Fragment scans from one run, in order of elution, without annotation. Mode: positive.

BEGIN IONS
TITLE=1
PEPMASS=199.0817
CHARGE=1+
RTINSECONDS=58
147.0944 3
137.0060 3
121.0680 100
106.9335 3
79.0216 4
72.9064 3
65.0060 15
57.0706 32
END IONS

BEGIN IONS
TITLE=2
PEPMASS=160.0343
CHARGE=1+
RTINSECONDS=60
118.0015 5
92.0113 2
82.0207 67
81.0174 100
80.0250 67
80.0209 20
79.0216 81
65.9940 3
63.9985 3
END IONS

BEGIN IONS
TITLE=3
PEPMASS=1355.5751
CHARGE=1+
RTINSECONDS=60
1355.5826 100
1209.4998 16
1125.4595 7
1124.4563 28
1077.4556 4
1015.4944 6
997.4843 15
992.4068 8
931.4564 5
930.4575 30
913.4468 15
912.4460 82
785.3469 5
782.3705 4
742.3427 6
663.2946 11
606.2786 7
534.2328 4
END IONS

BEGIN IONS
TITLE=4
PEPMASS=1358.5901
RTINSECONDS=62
1358.5900 100
1212.5029 5
1211.5031 8
1138.4874 4
1127.4684 11
1126.4696 10
1060.3295 4
1000.4993 6
999.5009 5
933.4717 6
932.4635 8
915.4516 27
914.4458 26
913.4471 22
912.4525 6
898.2858 4
599.8453 4
594.7857 4
END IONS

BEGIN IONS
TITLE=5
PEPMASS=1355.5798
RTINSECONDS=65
1355.5759 100
1209.4818 14
1124.4479 15
997.4680 12
930.4445 17
913.4289 8
912.4405 52
663.2954 6
284.1287 3
151.9082 3
END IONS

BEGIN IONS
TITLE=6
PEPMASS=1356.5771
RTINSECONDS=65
1356.5735 100
1210.4767 9
1125.4448 11
1124.4297 6
998.4767 10
976.0855 5
931.4546 14
930.4495 9
913.4437 27
912.4381 15
533.2092 5
464.1804 5
446.0255 5
398.9173 5
352.4069 5
END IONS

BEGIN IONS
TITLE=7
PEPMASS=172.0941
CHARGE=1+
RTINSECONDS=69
172.0937 100
148.9766 25
130.9661 14
125.9608 6
107.9505 6
94.0323 20
89.9398 9
58.9045 4
END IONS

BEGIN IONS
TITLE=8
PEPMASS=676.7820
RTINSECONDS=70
676.7774 41
604.2388 13
603.7415 39
603.2349 43
574.5255 8
497.2383 8
363.0673 8
359.6766 8
236.0023 11
234.9977 100
212.1391 6
148.0953 9
147.0913 44
103.9932 6
82.9754 6
END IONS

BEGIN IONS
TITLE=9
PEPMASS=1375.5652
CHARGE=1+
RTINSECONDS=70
1330.5782 17
1329.5720 100
1184.4882 5
1183.4812 25
1051.4426 7
989.4908 16
972.4723 8
971.4785 41
930.4480 5
916.4346 7
913.4476 4
912.4359 12
899.4356 6
898.4254 22
841.3998 6
839.3854 4
748.9057 4
659.0076 4
END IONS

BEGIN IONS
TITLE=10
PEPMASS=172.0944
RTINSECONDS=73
172.0944 100
150.0147 6
148.9769 37
130.9666 8
125.9611 7
121.0985 4
107.9505 8
105.1346 5
94.0324 15
89.9402 13
79.0215 4
62.0934 3
END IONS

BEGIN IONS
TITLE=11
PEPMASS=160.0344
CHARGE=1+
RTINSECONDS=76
129.9527 2
118.0013 4
116.0051 11
108.9961 4
106.9996 4
92.0109 3
82.0206 64
81.0174 100
80.0250 68
80.0209 19
79.0216 70
72.9374 3
72.0814 4
65.9940 4
63.9983 3
56.9356 3
55.9350 2
END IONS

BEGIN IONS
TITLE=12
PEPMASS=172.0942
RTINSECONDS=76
172.0941 100
148.9769 39
130.9663 14
125.9602 5
107.9505 10
94.0325 14
89.9401 12
60.0390 4
51.9499 3
END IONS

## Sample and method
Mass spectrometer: LTQ Orbitrap
Preparation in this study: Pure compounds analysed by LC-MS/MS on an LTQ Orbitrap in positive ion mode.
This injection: method: LTQ Orbitrap, positive mode; material: pure plant-isolated natural compound; run type: standard
Title: MSMS-Chooser-[PF078-Stds-01]
Repository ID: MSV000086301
